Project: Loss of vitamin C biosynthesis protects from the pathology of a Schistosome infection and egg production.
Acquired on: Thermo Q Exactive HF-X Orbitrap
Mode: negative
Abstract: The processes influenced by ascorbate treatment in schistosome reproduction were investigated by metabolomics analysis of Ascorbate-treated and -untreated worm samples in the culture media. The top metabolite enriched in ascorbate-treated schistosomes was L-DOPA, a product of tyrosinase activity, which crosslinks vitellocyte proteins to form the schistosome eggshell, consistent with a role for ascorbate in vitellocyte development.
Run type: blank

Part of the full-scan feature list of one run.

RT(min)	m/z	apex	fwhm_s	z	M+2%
12.24	121.030	7.0e6	5	-	-
12.24	195.906	4.7e6	10	1	2
12.24	134.895	3.7e6	18	-	-
12.26	116.929	1.5e7	6	-	-
12.26	221.025	2.4e6	64	-	-
12.32	255.233	1.0e7	51	1	-
12.32	283.264	6.7e6	327	1	-
12.34	119.035	1.1e7	16	-	-
12.38	156.991	1.7e6	33	-	-
12.39	101.061	1.9e6	5	-	-
12.41	121.030	6.6e6	5	-	-
12.47	173.104	3.6e6	6	-	-
12.47	166.023	3.0e6	20	-	-
12.49	121.030	9.0e6	5	-	-
12.51	101.061	2.1e6	18	-	-
12.55	194.906	1.4e7	5	-	-
12.55	119.035	9.5e6	7	-	-
12.57	173.104	4.8e6	17	-	-
12.63	116.929	6.4e6	20	-	-
12.63	166.023	3.2e6	8	-	-
12.64	194.906	1.2e7	6	-	-
12.68	121.030	9.2e6	7	-	-
12.68	156.991	1.7e6	17	-	-
12.70	119.035	1.2e7	10	-	-
12.76	119.035	1.2e7	7	-	-
12.76	121.030	7.2e6	8	-	-
12.76	172.958	1.8e6	23	-	-
12.80	166.023	2.8e6	10	-	-
12.89	116.929	3.9e6	9	-	-
12.89	101.061	2.0e6	15	-	-
12.93	121.030	7.6e6	8	-	-
12.95	221.025	3.1e6	43	-	-
12.97	119.035	1.3e7	6	-	-
12.97	255.233	9.6e6	27	-	-
12.97	172.958	2.0e6	28	-	-
12.99	116.929	4.0e6	7	-	-
12.99	89.024	1.5e6	21	-	-
13.03	119.035	1.1e7	6	-	-
13.03	94.981	2.2e6	39	-	-
13.05	121.030	8.1e6	5	-	-
13.05	156.991	1.6e6	15	-	-
13.07	119.035	1.1e7	15	-	-
13.07	101.061	1.9e6	10	-	-
13.13	137.004	1.4e6	15	-	-
13.24	119.035	1.1e7	13	-	-
13.24	121.030	8.0e6	16	-	-
13.24	156.991	1.7e6	16	-	-
13.28	255.233	9.6e6	7	-	-
13.30	89.024	1.4e6	32	-	-
13.32	94.981	2.1e6	15	-	-
13.36	221.025	3.4e6	23	-	-
13.38	119.035	1.2e7	9	-	-
13.38	101.061	1.7e6	12	-	-
13.42	94.981	2.1e6	6	-	-
13.43	119.035	1.0e7	7	-	-
13.43	121.030	9.1e6	15	1	-
13.43	166.023	3.3e6	38	1	1
13.43	156.991	1.8e6	13	-	-
13.43	137.004	1.5e6	17	-	-
13.45	116.929	2.4e6	27	-	-
13.51	119.035	1.1e7	22	-	-
13.51	101.061	1.9e6	9	-	-
13.51	137.004	1.5e6	6	-	-
13.55	255.233	8.6e6	19	-	-
13.55	172.958	1.9e6	39	-	-
13.59	137.004	1.6e6	8	-	-
13.63	94.981	2.1e6	10	-	-
13.69	121.030	8.5e6	5	-	-
13.69	137.004	1.6e6	9	-	-
13.72	221.025	3.9e6	22	-	-
13.78	121.030	9.3e6	8	-	-
13.80	221.025	3.8e6	7	-	-
13.80	156.991	1.8e6	17	-	-
13.80	137.004	1.7e6	5	-	-
13.84	119.035	1.1e7	9	-	-
13.84	101.061	1.7e6	7	-	-
13.86	89.024	1.4e6	20	-	-
13.90	255.233	9.1e6	53	-	-
13.90	101.061	1.8e6	5	-	-
13.94	121.030	8.1e6	5	-	-
13.94	141.017	5.8e6	10	-	-
13.94	156.991	1.8e6	14	-	-
13.98	121.029	8.6e6	8	-	-
13.98	194.906	5.7e6	20	-	-
13.98	221.025	3.8e6	10	-	-
14.02	94.981	2.0e6	24	-	-
14.03	119.035	1.1e7	10	-	-
14.07	119.035	1.1e7	7	-	-
14.07	121.030	7.6e6	5	1	-
14.13	141.017	6.1e6	8	-	-
14.13	221.025	4.1e6	9	1	-
14.17	137.004	1.8e6	23	1	6
14.19	166.023	3.3e6	20	-	-
14.21	141.017	6.7e6	7	-	-
14.21	156.991	1.9e6	13	-	-
14.27	94.981	1.9e6	5	-	-
14.29	119.035	1.0e7	8	-	-
14.29	194.906	4.7e6	13	-	-
14.32	119.035	1.1e7	9	-	-
14.34	121.030	7.6e6	5	-	-
14.36	172.958	1.8e6	13	-	-
14.38	137.004	1.9e6	12	-	-
14.38	101.061	1.6e6	13	-	-
14.40	101.061	1.7e6	6	-	-
14.42	179.014	5.6e6	94	-	-
14.42	156.991	1.8e6	9	-	-
14.44	165.019	3.6e7	14	1	-
14.44	121.030	8.5e6	8	-	-
14.44	221.025	4.2e6	17	-	-
14.46	94.981	1.9e6	10	-	-
14.48	121.030	7.0e6	6	-	-
14.48	172.958	1.6e6	6	-	-
